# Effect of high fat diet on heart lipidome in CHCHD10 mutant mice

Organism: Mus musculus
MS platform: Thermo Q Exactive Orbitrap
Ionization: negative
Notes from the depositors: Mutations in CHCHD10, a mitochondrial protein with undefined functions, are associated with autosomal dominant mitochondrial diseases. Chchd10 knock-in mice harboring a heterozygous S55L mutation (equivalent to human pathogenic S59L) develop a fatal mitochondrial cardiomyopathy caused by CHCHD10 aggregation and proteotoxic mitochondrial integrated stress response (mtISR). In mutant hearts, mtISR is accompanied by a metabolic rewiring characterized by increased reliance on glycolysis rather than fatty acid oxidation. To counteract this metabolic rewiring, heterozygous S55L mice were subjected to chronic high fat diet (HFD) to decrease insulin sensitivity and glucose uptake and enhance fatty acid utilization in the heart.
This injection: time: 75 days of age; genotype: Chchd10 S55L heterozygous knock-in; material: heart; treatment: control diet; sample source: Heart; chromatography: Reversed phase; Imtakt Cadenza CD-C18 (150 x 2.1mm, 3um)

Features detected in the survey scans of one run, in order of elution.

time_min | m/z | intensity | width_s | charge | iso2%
16.12 | 945.5661 | 4.9e5 | 14 | - | -
16.12 | 799.5490 | 4.1e5 | 21 | - | -
16.12 | 1544.0678 | 3.2e5 | 10 | 1 | -
16.12 | 645.4498 | 1.7e5 | 21 | - | -
16.12 | 825.5234 | 1.3e5 | 7 | 1 | -
16.12 | 1013.5541 | 9.4e4 | 9 | - | -
16.12 | 937.5409 | 8.3e4 | 7 | - | -
16.12 | 235.9256 | 7.6e4 | 13 | - | -
16.14 | 1570.0829 | 1.3e5 | 9 | 1 | -
16.14 | 1221.7458 | 1.2e5 | 7 | - | -
16.14 | 831.4984 | 6.9e4 | 9 | - | -
16.14 | 271.0455 | 4.7e4 | 12 | - | -
16.15 | 927.5223 | 1.9e5 | 12 | - | -
16.15 | 1037.4937 | 1.0e5 | 20 | - | -
16.15 | 1039.5068 | 9.3e4 | 9 | - | -
16.15 | 1006.5333 | 8.8e4 | 10 | - | -
16.15 | 798.5383 | 6.8e4 | 5 | - | -
16.17 | 977.5376 | 5.1e5 | 10 | 1 | 27
16.17 | 893.5660 | 4.0e5 | 15 | 1 | -
16.17 | 866.5465 | 2.9e5 | 15 | - | -
16.17 | 695.4631 | 1.7e5 | 12 | 1 | -
16.17 | 961.5481 | 1.4e5 | 12 | - | -
16.17 | 946.5685 | 1.4e5 | 14 | - | -
16.17 | 801.5047 | 1.2e5 | 9 | - | -
16.17 | 874.4827 | 1.2e5 | 12 | - | -
16.17 | 994.5255 | 1.2e5 | 10 | - | -
16.17 | 868.4639 | 9.8e4 | 7 | - | -
16.17 | 1003.5210 | 8.4e4 | 13 | - | -
16.17 | 1179.7359 | 8.1e4 | 16 | - | -
16.17 | 822.4715 | 7.5e4 | 8 | - | -
16.17 | 340.2028 | 6.1e4 | 10 | - | -
16.17 | 993.5093 | 5.4e4 | 8 | - | -
16.17 | 822.5284 | 5.2e4 | 13 | - | -
16.19 | 954.5405 | 1.8e5 | 13 | 1 | -
16.19 | 1045.5238 | 9.8e4 | 12 | 1 | -
16.19 | 294.1787 | 9.3e4 | 6 | - | -
16.19 | 1576.0708 | 9.1e4 | 13 | 1 | 81
16.19 | 845.5523 | 8.9e4 | 8 | - | -
16.19 | 379.2680 | 7.8e4 | 15 | - | -
16.21 | 694.4815 | 2.0e5 | 10 | - | -
16.21 | 823.4865 | 1.9e5 | 10 | 1 | -
16.21 | 1012.5498 | 1.4e5 | 10 | - | -
16.21 | 796.4666 | 7.3e4 | 9 | - | -
16.21 | 309.1706 | 6.7e4 | 8 | - | -
16.21 | 836.4829 | 6.2e4 | 7 | - | -
16.21 | 765.5198 | 5.5e4 | 9 | - | -
16.23 | 906.4866 | 1.2e5 | 7 | 1 | -
16.23 | 970.5264 | 1.1e5 | 13 | 1 | -
16.23 | 780.4794 | 8.4e4 | 8 | 1 | -
16.23 | 326.1873 | 7.1e4 | 5 | - | -
16.23 | 900.4719 | 6.6e4 | 5 | 1 | -
16.23 | 1510.0233 | 6.5e4 | 5 | 1 | -
16.23 | 820.5719 | 5.0e4 | 8 | - | -
16.23 | 248.9213 | 4.5e4 | 9 | - | -
16.25 | 953.5367 | 3.6e5 | 12 | - | -
16.25 | 894.5497 | 1.1e5 | 8 | - | -
16.25 | 1566.9666 | 1.0e5 | 21 | - | -
16.25 | 1021.5223 | 9.2e4 | 8 | - | -
16.25 | 802.5580 | 8.9e4 | 7 | - | -
16.25 | 822.5656 | 8.6e4 | 8 | - | -
16.25 | 1180.7398 | 6.4e4 | 9 | - | -
16.25 | 646.4533 | 5.0e4 | 17 | - | -
16.27 | 855.4906 | 2.4e5 | 8 | - | -
16.27 | 836.5804 | 1.7e5 | 9 | 1 | -
16.27 | 721.4806 | 9.4e4 | 8 | 1 | -
16.27 | 695.9946 | 7.4e4 | 12 | - | -
16.27 | 362.8749 | 7.2e4 | 17 | - | -
16.27 | 828.4731 | 7.2e4 | 8 | - | -
16.27 | 833.5104 | 6.9e4 | 6 | - | -
16.27 | 1065.9936 | 6.6e4 | 20 | - | -
16.27 | 547.5073 | 6.5e4 | 6 | - | -
16.27 | 231.0869 | 6.5e4 | 8 | - | -
16.27 | 969.5093 | 5.9e4 | 8 | - | -
16.27 | 1208.7597 | 4.7e4 | 8 | - | -
16.27 | 802.5043 | 4.6e4 | 7 | - | -
16.27 | 564.4973 | 4.5e4 | 6 | - | -
16.29 | 812.5232 | 2.6e5 | 21 | - | -
16.29 | 767.5185 | 1.7e5 | 9 | 1 | -
16.29 | 1166.9903 | 6.7e4 | 13 | - | -
16.29 | 473.2819 | 5.6e4 | 14 | - | -
16.29 | 689.0050 | 5.0e4 | 8 | - | -
16.29 | 289.0563 | 4.7e4 | 8 | - | -
16.29 | 762.5732 | 4.3e4 | 6 | - | -
16.31 | 818.5166 | 3.9e5 | 9 | 1 | -
16.31 | 1553.1256 | 2.0e5 | 8 | 1 | 63
16.31 | 906.6153 | 1.7e5 | 9 | 1 | -
16.31 | 945.5107 | 1.4e5 | 8 | - | -
16.31 | 951.5265 | 1.1e5 | 9 | 1 | -
16.31 | 650.9489 | 9.4e4 | 24 | - | -
16.31 | 525.4632 | 8.2e4 | 10 | - | -
16.33 | 883.5371 | 6.0e5 | 15 | 1 | -
16.33 | 832.5433 | 3.9e5 | 8 | 1 | -
16.33 | 877.5246 | 2.6e5 | 10 | 1 | -
16.33 | 831.5283 | 2.4e5 | 10 | - | -
16.33 | 1473.0801 | 2.1e5 | 6 | 1 | 41
16.33 | 805.5237 | 2.0e5 | 8 | 1 | -
16.33 | 1453.0937 | 1.8e5 | 5 | 1 | -
16.33 | 1441.0751 | 1.3e5 | 8 | 1 | -
16.33 | 690.5058 | 1.3e5 | 7 | - | -
16.33 | 1467.1210 | 1.1e5 | 7 | 1 | -
16.33 | 900.5286 | 1.1e5 | 7 | - | -
16.33 | 1588.1116 | 1.1e5 | 5 | - | -
16.33 | 616.4979 | 7.3e4 | 8 | - | -
16.33 | 849.5359 | 6.6e4 | 8 | - | -
16.35 | 1518.1205 | 2.2e5 | 7 | 1 | 59
16.35 | 888.6444 | 8.5e4 | 7 | - | -
16.35 | 542.4528 | 6.2e4 | 9 | - | -
16.35 | 1440.1061 | 5.8e4 | 5 | - | -
16.37 | 1466.9710 | 2.1e5 | 31 | - | -
16.37 | 895.4951 | 1.6e5 | 9 | 1 | 51
16.37 | 840.5737 | 1.2e5 | 7 | - | -
16.39 | 809.5187 | 3.6e5 | 10 | - | -
16.39 | 892.4882 | 1.8e5 | 12 | 1 | -
16.39 | 720.4960 | 1.8e5 | 8 | - | -
16.39 | 986.4684 | 1.3e5 | 8 | - | -
16.39 | 1542.0696 | 1.1e5 | 5 | - | -
16.41 | 1559.0750 | 4.9e5 | 7 | 1 | 46
16.41 | 902.5911 | 3.9e5 | 17 | 1 | 23
16.41 | 1479.1117 | 1.4e5 | 6 | - | -
16.41 | 634.8807 | 1.1e5 | 20 | - | -
16.43 | 924.4979 | 5.4e5 | 9 | 1 | -
16.43 | 918.4790 | 4.3e5 | 10 | - | -
16.43 | 747.4958 | 4.2e5 | 17 | 1 | -
16.43 | 975.4557 | 2.7e5 | 7 | - | -
16.43 | 934.4550 | 1.7e5 | 6 | - | -
16.44 | 872.4861 | 4.0e5 | 9 | 1 | -
16.44 | 902.5164 | 3.5e5 | 10 | 1 | -
16.44 | 979.4524 | 3.5e5 | 11 | 1 | -
16.44 | 919.5042 | 2.9e5 | 9 | 1 | -
16.44 | 312.1717 | 4.9e4 | 13 | - | -
16.46 | 1572.1654 | 3.6e5 | 7 | 1 | -
16.46 | 844.5300 | 2.7e5 | 3 | - | -
16.46 | 694.9936 | 2.5e5 | 72 | - | -
16.46 | 936.4526 | 2.2e5 | 10 | 1 | -
16.46 | 297.1523 | 1.5e5 | 9 | - | -
16.46 | 208.5116 | 7.4e4 | 5 | - | -
16.48 | 208.6346 | 4.9e5 | 9 | - | -
16.48 | 1566.0712 | 4.7e5 | 8 | 1 | 65
16.48 | 850.6221 | 3.1e5 | 9 | 1 | -
16.48 | 833.9096 | 2.0e5 | 9 | - | -
16.48 | 208.8855 | 2.0e5 | 10 | - | -
16.48 | 208.7600 | 1.5e5 | 8 | - | -
16.48 | 793.5333 | 1.4e5 | 6 | - | -
16.48 | 810.5660 | 1.4e5 | 7 | - | -
16.50 | 1529.1252 | 4.0e5 | 8 | 1 | 56
16.52 | 781.6305 | 5.3e5 | 9 | - | -
16.52 | 772.6084 | 1.6e5 | 7 | - | -
16.54 | 1564.1961 | 4.5e5 | 6 | 1 | -
16.54 | 880.5966 | 2.2e5 | 6 | - | -
16.54 | 716.5243 | 2.0e5 | 8 | - | -
16.54 | 207.6350 | 1.8e5 | 5 | - | -
16.54 | 206.8937 | 1.5e5 | 6 | - | -
16.56 | 1558.1040 | 4.9e5 | 7 | - | -
16.58 | 206.6427 | 3.8e5 | 8 | - | -
16.58 | 759.5183 | 3.6e5 | 6 | - | -
16.58 | 722.6130 | 3.4e5 | 8 | - | -
16.58 | 672.4690 | 2.2e5 | 10 | - | -
16.58 | 213.8258 | 2.2e5 | 6 | - | -
16.60 | 723.4966 | 2.9e5 | 8 | 1 | -
16.62 | 1366.9735 | 2.9e5 | 11 | - | -
16.64 | 671.4651 | 4.0e5 | 15 | - | -
16.64 | 1015.5088 | 3.4e5 | 14 | - | -
16.64 | 969.5104 | 2.8e5 | 11 | - | -
16.67 | 221.6408 | 4.7e5 | 13 | - | -
16.67 | 884.8692 | 4.4e5 | 6 | - | -
16.67 | 697.4798 | 3.7e5 | 5 | - | -
16.67 | 221.5153 | 2.5e5 | 11 | - | -
16.67 | 221.2670 | 2.2e5 | 7 | - | -
16.71 | 1565.9566 | 4.0e5 | 15 | - | -
16.71 | 842.5476 | 3.7e5 | 9 | - | -
16.73 | 1026.4751 | 4.1e5 | 8 | - | -
16.73 | 920.5647 | 3.7e5 | 13 | 1 | -
16.73 | 869.5701 | 1.3e5 | 13 | - | -
16.73 | 205.2877 | 9.9e4 | 6 | - | -
16.75 | 821.5352 | 3.6e5 | 10 | - | -
16.77 | 732.4962 | 3.8e5 | 6 | - | -
16.77 | 325.1837 | 3.5e5 | 14 | - | -
16.77 | 825.5052 | 3.3e5 | 6 | - | -
16.77 | 205.1476 | 2.4e5 | 7 | - | -
16.79 | 231.9311 | 4.6e5 | 47 | - | -
16.83 | 726.5091 | 1.9e5 | 7 | - | -
16.85 | 918.4822 | 2.4e5 | 7 | - | -
16.85 | 851.5213 | 1.7e5 | 7 | - | -
16.86 | 758.5128 | 4.2e5 | 8 | - | -
16.86 | 585.3283 | 2.8e5 | 10 | - | -
16.86 | 236.1049 | 7.4e4 | 5 | - | -
16.88 | 1585.1227 | 3.4e5 | 6 | - | -
16.88 | 1219.7676 | 2.2e5 | 9 | - | -
16.88 | 1366.9754 | 2.2e5 | 14 | - | -
16.88 | 815.5435 | 2.2e5 | 7 | - | -
16.90 | 1465.9677 | 5.9e5 | 298 | - | -
16.92 | 932.5188 | 3.2e5 | 13 | - | -
16.94 | 200.7679 | 2.1e5 | 9 | - | -
16.94 | 200.5192 | 1.1e5 | 6 | - | -
16.94 | 659.5136 | 9.8e4 | 7 | - | -
16.96 | 200.8932 | 2.7e5 | 10 | - | -
16.96 | 1537.0513 | 2.6e5 | 11 | - | -
16.96 | 1466.9716 | 2.4e5 | 14 | - | -
16.98 | 1574.1056 | 2.7e5 | 17 | - | -
17.00 | 1497.0454 | 5.7e5 | 7 | - | -
